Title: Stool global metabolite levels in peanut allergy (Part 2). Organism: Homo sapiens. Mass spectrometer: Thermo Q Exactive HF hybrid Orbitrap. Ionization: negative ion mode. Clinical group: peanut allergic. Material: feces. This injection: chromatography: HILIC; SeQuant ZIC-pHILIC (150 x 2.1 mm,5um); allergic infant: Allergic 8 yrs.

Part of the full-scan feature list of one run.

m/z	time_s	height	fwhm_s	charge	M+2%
129.0914	81	5.6e4	17	-	-
74.9897	82	9.8e4	53	-	-
129.0550	86	4.6e4	61	-	-
114.9354	89	4.8e4	22	-	-
115.0393	90	4.1e4	26	-	-
105.9351	96	4.3e4	12	-	-
114.9354	101	4.7e4	7	-	-
114.9355	109	4.6e4	11	-	-
106.0401	112	2.4e5	11	1	-
116.9277	113	4.4e4	23	-	-
87.0077	120	4.6e4	25	-	-
96.9687	121	1.7e5	158	-	-
93.0178	121	4.0e4	11	-	-
129.0550	124	4.4e4	62	-	-
95.9791	124	4.3e4	52	-	-
156.9425	126	4.8e4	101	-	-
169.0977	126	4.8e4	157	-	-
172.9574	128	4.7e4	97	-	-
122.9667	133	2.6e5	120	-	-
80.0107	134	8.1e4	94	-	-
114.9354	135	5.0e4	30	-	-
400.8677	139	8.2e4	145	-	-
103.9980	142	7.6e4	71	-	-
116.9277	142	4.0e4	20	-	-
294.9035	143	1.3e5	139	-	-
272.9217	143	6.3e4	140	-	-
334.8961	146	8.8e4	140	-	-
105.9350	146	4.4e4	40	-	-
228.9316	147	2.6e5	135	-	-
184.9675	147	1.3e5	117	-	-
222.9145	149	4.0e4	140	-	-
87.0077	150	4.8e4	24	-	-
90.9703	153	1.8e5	121	-	-
114.9353	153	4.6e4	5	-	-
90.0267	154	4.3e4	17	-	-
91.0390	155	5.1e4	47	-	-
123.9014	158	5.6e4	12	-	-
93.0179	159	4.0e4	15	-	-
465.3045	161	2.3e5	13	1	-
425.3636	161	1.3e5	14	1	-
557.4572	161	8.9e4	17	-	-
279.7348	161	5.9e4	14	-	-
653.5147	161	5.7e4	14	-	-
439.3792	161	5.2e4	13	1	-
655.5306	161	4.5e4	15	-	-
280.2409	161	4.3e4	5	2	-
423.3482	161	4.0e4	12	1	-
277.7191	162	6.5e4	13	-	-
453.3950	162	5.7e4	12	1	-
288.2384	164	1.5e5	18	-	-
296.2358	165	2.7e5	17	2	-
575.4679	165	7.7e4	17	1	-
481.2996	165	6.1e4	11	-	-
111.0192	165	6.0e4	11	-	-
297.7453	165	5.9e4	12	-	-
276.2096	165	5.0e4	17	-	-
558.4608	165	4.1e4	15	-	-
577.4834	165	4.0e4	12	1	-
309.2798	167	1.1e5	14	-	-
281.1622	167	5.7e4	10	-	-
524.3143	167	4.2e4	11	-	-
259.1990	169	1.4e5	19	-	-
521.2938	169	1.0e5	18	-	-
285.2148	169	8.1e4	16	-	-
573.4521	169	7.5e4	19	1	-
373.1689	169	6.2e4	14	-	-
288.7396	169	5.6e4	18	-	-
321.1737	169	5.0e4	10	-	-
300.1219	169	4.4e4	7	-	-
295.7297	171	1.2e5	16	-	-
511.2728	171	1.1e5	21	-	-
510.3879	171	1.1e5	24	-	-
283.2278	171	5.8e4	11	-	-
245.1832	172	2.5e5	18	-	-
302.2174	172	2.0e5	22	2	-
309.1270	172	2.0e5	16	2	-
523.3097	172	1.8e5	16	-	-
537.4163	172	1.7e5	15	1	-
248.1434	172	1.7e5	13	-	-
547.3292	172	1.6e5	16	1	-
257.1833	172	1.5e5	19	-	-
367.1578	172	1.5e5	11	-	-
301.1296	172	1.4e5	16	2	-
489.3584	172	1.4e5	20	-	-
295.2643	172	1.4e5	16	-	-
282.2201	172	1.3e5	19	-	-
537.2887	172	1.3e5	15	-	-
508.3718	172	1.2e5	22	-	-
301.2091	172	1.2e5	18	2	-
277.1450	172	1.0e5	14	-	-
299.1654	172	1.0e5	10	-	-
269.2486	172	9.0e4	19	-	-
403.2850	172	8.8e4	13	-	-
257.6851	172	8.8e4	13	-	-
553.2839	172	8.4e4	14	-	-
511.3092	172	8.0e4	13	-	-
304.7344	172	7.7e4	11	-	-
246.1913	172	7.5e4	15	-	-
283.1369	172	7.4e4	10	-	-
309.1530	172	7.3e4	13	-	-
337.2055	172	7.2e4	13	-	-
551.3051	172	6.8e4	11	-	-
383.1889	172	6.7e4	7	-	-
280.7063	172	6.7e4	16	-	-
511.4009	172	6.6e4	11	-	-
517.3900	172	6.5e4	13	-	-
221.1545	172	5.9e4	15	-	-
222.1623	172	5.8e4	9	-	-
497.2941	172	5.8e4	10	-	-
295.1369	172	5.5e4	7	-	-
525.2887	172	5.4e4	7	-	-
491.3746	172	5.3e4	18	-	-
537.3248	172	5.1e4	10	-	-
327.2903	172	5.0e4	8	-	-
343.1548	172	4.9e4	11	-	-
272.2070	172	4.7e4	11	-	-
220.1464	172	4.7e4	5	-	-
232.1753	174	2.4e5	18	2	-
310.2150	174	1.4e5	26	2	-
527.3055	174	9.3e4	10	-	-
308.1375	174	7.0e4	16	-	-
233.1834	174	6.7e4	9	-	-
321.2432	174	5.2e4	7	-	-
305.2409	174	4.7e4	11	-	-
290.2176	175	1.9e5	19	2	-
535.4002	175	1.8e5	20	1	-
533.3842	175	1.6e5	19	-	-
309.2069	175	1.6e5	26	-	-
267.2330	175	1.6e5	13	-	-
100.9848	175	1.5e5	23	-	-
237.1859	175	1.4e5	14	-	-
201.1039	175	1.3e5	15	-	-
298.2152	175	1.3e5	18	-	-
279.1969	175	1.2e5	17	-	-
264.1730	175	1.0e5	17	-	-
283.1379	175	7.2e4	13	-	-
475.3426	175	6.9e4	14	-	-
284.1541	175	5.2e4	15	-	-
225.1676	175	5.0e4	22	-	-
505.3536	176	2.7e5	28	-	-
293.1759	176	2.1e5	14	-	-
289.2098	176	2.1e5	19	2	-
312.2310	176	2.1e5	15	2	-
357.2799	176	1.9e5	20	-	-
480.3411	176	1.9e5	24	-	-
282.1382	176	1.8e5	20	-	-
551.3955	176	1.8e5	18	-	-
280.2046	176	1.8e5	20	-	-
304.2330	176	1.6e5	16	-	-
288.2020	176	1.6e5	28	2	-
247.1808	176	1.4e5	19	-	-
199.1204	176	1.4e5	11	-	-
527.2682	176	1.3e5	14	-	-
208.1119	176	1.3e5	14	-	-
239.2014	176	1.3e5	14	-	-
549.3442	176	1.3e5	17	-	-
459.3116	176	1.2e5	28	-	-
539.3048	176	1.1e5	20	-	-
308.1194	176	1.1e5	16	-	-
483.3693	176	1.1e5	17	-	-
242.1598	176	1.1e5	20	-	-
195.1388	176	1.0e5	15	-	-
355.2641	176	9.9e4	19	-	-
437.3269	176	9.9e4	16	-	-
371.1891	176	9.4e4	12	-	-
385.2050	176	9.0e4	15	-	-
287.1941	176	8.7e4	19	-	-
194.1308	176	8.6e4	11	-	-
255.6350	176	8.4e4	24	-	-
245.6848	176	7.6e4	15	-	-
196.1466	176	7.5e4	14	-	-
283.1741	176	7.5e4	13	-	-
308.1989	176	6.8e4	15	-	-
411.3110	176	6.2e4	12	-	-
307.1913	176	6.1e4	16	-	-
234.1279	176	6.0e4	9	-	-
465.3583	176	5.9e4	15	-	-
589.4474	176	5.4e4	16	-	-
557.3145	176	5.3e4	10	-	-
365.2691	176	5.1e4	8	-	-
579.4267	176	5.0e4	13	-	-
239.0595	176	4.8e4	16	-	-
195.1040	176	4.6e4	7	-	-
214.1118	178	2.3e5	15	-	-
303.2330	178	2.0e5	17	-	-
463.3432	178	1.5e5	19	-	-
297.2069	178	1.4e5	22	2	-
671.2924	178	1.4e5	17	-	-
320.2274	178	1.4e5	13	-	-
455.3380	178	1.2e5	23	-	-
228.1729	178	1.2e5	19	-	-
549.3798	178	1.0e5	26	-	-
439.3428	178	8.4e4	13	-	-
301.2176	178	8.3e4	11	-	-
403.2161	178	8.2e4	10	-	-
208.0773	178	7.8e4	12	-	-
247.1700	178	7.6e4	10	-	-
303.1966	178	6.9e4	14	-	-
531.3686	178	5.9e4	17	-	-
205.1518	180	2.1e5	22	-	-
197.1545	180	1.9e5	14	-	-
199.2208	180	1.6e5	14	-	-
243.1965	180	1.5e5	16	-	-
553.4107	180	1.4e5	20	-	-
240.1279	180	1.4e5	11	-	-
228.1442	180	1.2e5	23	-	-
246.1729	180	1.0e5	26	-	-
277.7116	180	1.0e5	24	-	-
401.2006	180	9.8e4	24	-	-
254.1253	180	9.4e4	21	-	-
527.3955	180	8.7e4	17	-	-
257.2121	180	8.6e4	14	-	-
265.1082	180	8.1e4	16	-	-
454.3258	180	8.0e4	15	-	-
211.1700	180	6.6e4	14	-	-
429.2313	180	6.0e4	14	-	-
237.1678	180	5.9e4	18	-	-
232.1122	182	1.3e5	14	-	-
233.1199	182	1.1e5	17	-	-
239.1197	182	1.1e5	12	-	-
462.3300	182	9.2e4	33	-	-
274.1409	182	9.1e4	17	-	-
506.3559	182	8.3e4	22	-	-
282.6401	182	7.2e4	15	-	-
169.1231	183	2.2e5	16	-	-
255.6305	183	1.8e5	16	-	-
224.1600	183	1.3e5	17	-	-
87.0442	183	8.7e4	24	-	-
182.1305	183	7.3e4	11	-	-
337.2386	183	7.0e4	24	-	-
306.2123	183	6.3e4	11	-	-
543.2632	183	5.8e4	17	-	-
341.2693	183	5.1e4	19	-	-
225.1042	184	2.5e5	14	-	-
453.3222	184	2.4e5	24	-	-
169.1226	184	2.1e5	14	-	-
207.1040	184	2.0e5	17	-	-
320.2284	184	1.9e5	19	-	-
385.1686	184	1.8e5	16	-	-
503.3380	184	1.5e5	31	-	-
296.1988	184	1.4e5	22	-	-
166.0539	184	1.3e5	14	-	-
188.0961	184	1.2e5	16	-	-
272.1705	184	1.2e5	32	-	-
431.3168	184	1.2e5	24	-	-
345.2185	184	1.2e5	14	-	-
318.2122	184	1.2e5	19	-	-
223.1520	184	1.2e5	17	-	-
259.6645	184	1.2e5	32	-	-
232.0775	184	1.1e5	14	-	-
316.1173	184	1.1e5	14	-	-
371.2591	184	1.0e5	17	-	-
216.6459	184	9.5e4	20	-	-
421.3077	184	9.0e4	15	-	-
245.1652	184	9.0e4	37	-	-
455.3165	184	8.9e4	18	-	-
244.1393	184	8.9e4	14	-	-
214.1570	184	8.4e4	7	-	-
489.3221	184	8.1e4	18	-	-
419.2809	184	7.6e4	19	-	-
569.4057	184	7.4e4	13	-	-
549.3068	184	7.3e4	19	-	-
473.2910	184	7.2e4	22	-	-
509.3487	184	6.4e4	13	-	-
316.2575	184	6.3e4	14	-	-
550.3831	184	6.3e4	12	-	-
214.1284	184	5.6e4	17	-	-
525.3796	186	2.7e5	24	1	-
486.3305	186	2.6e5	22	-	-
274.6878	186	1.7e5	34	-	-
433.2960	186	1.6e5	28	-	-
409.2958	186	1.3e5	19	-	-
499.3642	186	1.2e5	20	-	-
170.1306	186	1.2e5	9	-	-
298.1451	186	9.0e4	7	-	-
517.3172	186	9.0e4	21	-	-
180.0887	186	7.3e4	8	-	-
439.3058	186	6.8e4	11	-	-
445.3324	186	6.5e4	22	-	-
193.1231	186	6.4e4	11	-	-
275.1488	188	2.1e5	19	-	-
319.7216	188	6.5e4	21	-	-
433.3321	189	2.3e5	20	1	-
194.0962	189	1.7e5	18	-	-
210.1442	189	1.2e5	18	-	-
203.6380	189	1.2e5	21	-	-
567.3892	189	9.8e4	30	-	-
522.3515	189	9.7e4	24	-	-
222.1441	189	9.1e4	17	-	-
317.2042	189	9.0e4	27	-	-
181.1228	189	8.1e4	21	-	-
533.3118	189	7.8e4	23	-	-
275.1761	189	7.5e4	18	-	-
185.1113	191	2.3e5	10	-	-
250.1574	191	1.4e5	28	-	-
225.1369	191	1.2e5	12	-	-
144.9749	191	9.0e4	12	-	-
101.0599	191	8.5e4	24	-	-
493.3534	191	6.4e4	12	-	-
589.3032	192	2.5e5	19	1	-
274.6883	192	2.0e5	12	-	-
535.3277	192	1.9e5	24	-	-
314.2416	192	1.9e5	14	-	-
445.2959	192	1.7e5	27	-	-
375.1586	192	1.7e5	15	-	-
290.1162	192	1.7e5	13	-	-
197.1362	192	1.5e5	23	-	-
202.6260	192	1.3e5	12	-	-
366.1741	192	1.3e5	9	-	-
283.1460	192	1.2e5	25	-	-
273.6799	192	1.2e5	23	-	-
368.1902	192	1.1e5	14	-	-
317.1505	192	1.0e5	10	-	-
452.3102	192	9.2e4	18	-	-
459.2749	192	8.8e4	20	-	-
268.1862	192	8.7e4	28	-	-
538.3468	192	7.8e4	22	-	-
201.1127	192	7.5e4	9	-	-
114.9354	192	6.3e4	42	-	-
475.3062	194	2.0e5	32	-	-
519.3324	194	1.8e5	34	-	-
214.1020	194	1.8e5	12	-	-
292.1966	194	1.7e5	18	2	-
421.2962	194	1.6e5	20	-	-
420.2293	194	1.6e5	13	-	-
381.2644	194	1.6e5	22	-	-
84.0081	194	1.5e5	13	-	-
241.1174	194	1.4e5	26	-	-
362.6901	194	1.4e5	14	-	-
284.7014	194	1.4e5	29	-	-
209.1362	194	1.4e5	23	-	-
255.1783	194	1.3e5	23	-	-
284.1356	194	1.2e5	20	-	-
375.1845	194	1.2e5	23	-	-
435.2747	194	1.2e5	19	-	-
205.6042	194	1.0e5	14	-	-
280.1679	194	8.7e4	23	-	-
275.1580	194	8.0e4	12	-	-
505.3172	194	6.7e4	17	-	-
270.6852	196	2.1e5	28	-	-
387.2543	196	1.8e5	22	-	-
232.1573	196	1.8e5	32	-	-
290.1816	196	1.6e5	30	-	-
447.2754	196	1.6e5	23	-	-
258.1548	196	1.6e5	25	-	-
387.1481	196	1.3e5	12	-	-
305.1184	196	1.0e5	16	-	-
421.2703	196	9.9e4	9	-	-
471.3329	196	9.4e4	11	-	-
357.2644	196	8.8e4	26	-	-
232.1009	198	2.5e5	13	-	-
268.6699	198	2.1e5	16	-	-
221.6485	198	1.8e5	15	-	-
326.1032	198	1.6e5	11	-	-
216.1092	198	1.5e5	25	-	-
317.1872	198	1.4e5	13	-	-
353.1717	198	1.2e5	17	-	-
223.6355	198	1.0e5	26	-	-
206.6119	198	9.4e4	11	-	-
537.3435	199	2.6e5	32	-	-
379.2488	199	2.5e5	28	-	-
491.3016	199	2.2e5	22	-	-
355.2488	199	2.1e5	31	-	-
236.1415	199	2.1e5	22	-	-
426.2940	199	1.8e5	20	-	-
427.3061	199	1.5e5	26	-	-
301.1557	199	1.5e5	13	-	-
471.2414	199	1.5e5	18	-	-
206.0963	199	1.4e5	17	-	-
282.6855	199	1.2e5	36	-	-
557.3700	199	1.2e5	12	-	-
403.2706	199	1.2e5	11	-	-
523.3278	199	1.1e5	30	-	-
212.0962	199	1.0e5	9	-	-
467.2422	201	2.4e5	11	-	-
235.1444	201	2.3e5	12	-	-
333.1450	201	2.3e5	13	-	-
209.1012	201	2.3e5	17	-	-
311.1698	201	2.2e5	11	-	-
448.3064	201	2.1e5	11	-	-
555.3535	201	2.1e5	21	-	-
233.1014	201	2.0e5	19	-	-
315.1351	201	1.9e5	11	-	-
363.2178	201	1.8e5	13	-	-
595.6140	201	1.7e5	9	-	-
411.2751	201	1.6e5	17	-	-
987.6408	201	1.6e5	8	-	-
248.1657	201	1.5e5	9	-	-
205.0977	201	1.4e5	13	-	-
507.3325	201	1.4e5	32	-	-
283.2647	201	1.4e5	20	-	-
236.1706	201	1.3e5	17	-	-
180.0802	203	2.5e5	12	-	-
204.5962	203	2.0e5	12	-	-
196.1282	203	1.8e5	26	-	-
206.1413	203	1.7e5	21	-	-
93.0334	203	1.6e5	17	-	-
195.1203	203	1.5e5	19	-	-
220.0938	203	9.6e4	12	-	-
281.1758	205	2.5e5	39	-	-
